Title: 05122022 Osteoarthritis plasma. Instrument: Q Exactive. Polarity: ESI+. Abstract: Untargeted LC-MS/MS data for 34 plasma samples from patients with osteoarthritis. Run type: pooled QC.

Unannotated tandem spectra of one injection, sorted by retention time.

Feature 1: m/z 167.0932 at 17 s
| ProductMz | height |
| --- | --- |
| 57.9353 | 4 |
| 75.9355 | 12 |
| 79.0542 | 3 |
| 84.9456 | 8 |
| 84.9597 | 16 |
| 85.9435 | 4 |
| 93.9459 | 4 |
| 98.9614 | 6 |
| 99.9648 | 3 |
| 102.9489 | 2 |
| 102.9562 | 7 |
| 107.0855 | 5 |
| 109.0648 | 3 |
| 115.9641 | 100 |
| 116.9610 | 97 |
| 116.9681 | 22 |
| 117.9596 | 46 |
| 117.9753 | 14 |
| 118.9671 | 10 |
| 121.1008 | 4 |
| 125.9645 | 3 |
| 133.9745 | 11 |
| 134.9720 | 41 |
| 135.9177 | 3 |
| 135.9700 | 5 |
| 142.9675 | 5 |
| 143.9668 | 16 |
| 149.0955 | 4 |
| 167.0928 | 4 |

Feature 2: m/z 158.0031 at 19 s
| ProductMz | height |
| --- | --- |
| 78.9973 | 23 |
| 97.0077 | 48 |
| 106.9920 | 100 |
| 125.0026 | 85 |
| 129.9787 | 2 |
| 130.0077 | 2 |
| 148.0188 | 2 |
| 158.0030 | 3 |

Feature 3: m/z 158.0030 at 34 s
| ProductMz | height |
| --- | --- |
| 78.9972 | 20 |
| 97.0077 | 44 |
| 106.9920 | 100 |
| 125.0026 | 85 |
| 129.9790 | 4 |
| 130.0081 | 3 |
| 158.0027 | 4 |

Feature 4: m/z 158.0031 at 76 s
| ProductMz | height |
| --- | --- |
| 78.9973 | 21 |
| 97.0077 | 44 |
| 106.9920 | 100 |
| 125.0027 | 94 |
| 129.9789 | 3 |
| 130.0082 | 3 |
| 158.0033 | 2 |

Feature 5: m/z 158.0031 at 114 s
| ProductMz | height |
| --- | --- |
| 78.9973 | 23 |
| 97.0077 | 53 |
| 106.9920 | 100 |
| 125.0026 | 99 |
| 129.9788 | 3 |
| 130.0085 | 3 |
| 148.0184 | 2 |

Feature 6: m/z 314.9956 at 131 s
| ProductMz | height |
| --- | --- |
| 60.0705 | 6 |
| 132.9816 | 8 |
| 140.8293 | 7 |
| 314.9964 | 100 |

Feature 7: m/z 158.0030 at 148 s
| ProductMz | height |
| --- | --- |
| 78.9973 | 19 |
| 97.0077 | 43 |
| 106.9920 | 100 |
| 125.0026 | 90 |
| 129.9784 | 2 |
| 130.0077 | 3 |
| 148.0190 | 2 |
| 158.0031 | 3 |

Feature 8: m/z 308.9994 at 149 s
| ProductMz | height |
| --- | --- |
| 87.0762 | 4 |
| 265.8178 | 5 |
| 309.0000 | 100 |

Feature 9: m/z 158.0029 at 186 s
| ProductMz | height |
| --- | --- |
| 78.9973 | 25 |
| 97.0077 | 47 |
| 106.9920 | 100 |
| 125.0026 | 85 |
| 130.0079 | 3 |
| 148.0185 | 3 |
| 158.0031 | 3 |

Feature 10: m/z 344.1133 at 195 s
| ProductMz | height |
| --- | --- |
| 232.0420 | 5 |
| 280.9788 | 5 |
| 298.0720 | 11 |
| 316.0818 | 100 |

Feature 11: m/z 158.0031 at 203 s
| ProductMz | height |
| --- | --- |
| 78.9972 | 22 |
| 97.0077 | 46 |
| 106.9920 | 100 |
| 125.0026 | 93 |
| 130.0079 | 4 |
| 148.0186 | 2 |
| 158.0029 | 4 |

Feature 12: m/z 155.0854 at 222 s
| ProductMz | height |
| --- | --- |
| 72.9374 | 53 |
| 90.9477 | 18 |
| 95.0855 | 4 |
| 109.0646 | 4 |
| 109.1012 | 4 |
| 113.9638 | 100 |
| 131.9743 | 23 |
| 153.0695 | 3 |
| 155.0857 | 29 |

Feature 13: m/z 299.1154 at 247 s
| ProductMz | height |
| --- | --- |
| 268.0970 | 100 |
| 286.1076 | 37 |
| 299.1154 | 16 |

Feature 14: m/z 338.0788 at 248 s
| ProductMz | height |
| --- | --- |
| 97.0708 | 4 |
| 122.8921 | 5 |
| 199.1101 | 5 |
| 289.3048 | 6 |
| 320.0891 | 13 |
| 338.0787 | 100 |

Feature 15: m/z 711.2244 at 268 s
| ProductMz | height |
| --- | --- |
| 106.0749 | 5 |
| 313.7332 | 6 |
| 316.0861 | 19 |
| 328.0854 | 6 |
| 395.2587 | 5 |
| 398.0909 | 100 |
| 416.1017 | 20 |
| 507.4574 | 6 |

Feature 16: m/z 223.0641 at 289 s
| ProductMz | height |
| --- | --- |
| 50.9985 | 18 |
| 84.9598 | 28 |
| 88.9741 | 19 |
| 101.0738 | 21 |
| 199.9961 | 31 |
| 223.0635 | 100 |

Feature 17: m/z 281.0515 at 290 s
| ProductMz | height |
| --- | --- |
| 73.0471 | 16 |
| 81.0700 | 14 |
| 82.9452 | 26 |
| 132.8820 | 14 |
| 155.0710 | 14 |
| 266.9984 | 40 |
| 281.0514 | 100 |

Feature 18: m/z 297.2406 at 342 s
| ProductMz | height |
| --- | --- |
| 79.8842 | 4 |
| 80.9481 | 11 |
| 90.9765 | 4 |
| 109.9673 | 5 |
| 110.9099 | 5 |
| 123.8524 | 4 |
| 165.0905 | 4 |
| 270.1908 | 4 |
| 297.2401 | 100 |

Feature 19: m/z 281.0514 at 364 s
| ProductMz | height |
| --- | --- |
| 73.0473 | 37 |
| 82.9454 | 44 |
| 210.9350 | 27 |
| 223.0939 | 38 |
| 265.0218 | 37 |
| 267.0001 | 70 |
| 272.9970 | 32 |
| 281.0518 | 100 |

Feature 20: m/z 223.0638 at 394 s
| ProductMz | height |
| --- | --- |
| 65.0208 | 15 |
| 147.1175 | 16 |
| 155.9754 | 27 |
| 200.9718 | 25 |
| 209.0114 | 28 |
| 223.0639 | 100 |

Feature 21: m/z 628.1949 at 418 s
| ProductMz | height |
| --- | --- |
| 73.0471 | 72 |
| 91.0574 | 100 |
| 100.8596 | 5 |
| 114.0737 | 5 |
| 149.0446 | 10 |
| 167.0552 | 19 |
| 223.0635 | 79 |
| 225.0433 | 43 |
| 227.0220 | 9 |
| 236.1938 | 5 |
| 268.9781 | 16 |
| 281.0512 | 16 |
| 285.0096 | 64 |
| 286.0085 | 5 |
| 299.0619 | 54 |
| 300.0629 | 6 |
| 336.8135 | 5 |
| 355.0705 | 93 |
| 356.0705 | 7 |
| 359.0277 | 23 |
| 363.6982 | 5 |
| 371.1009 | 23 |
| 439.4381 | 5 |
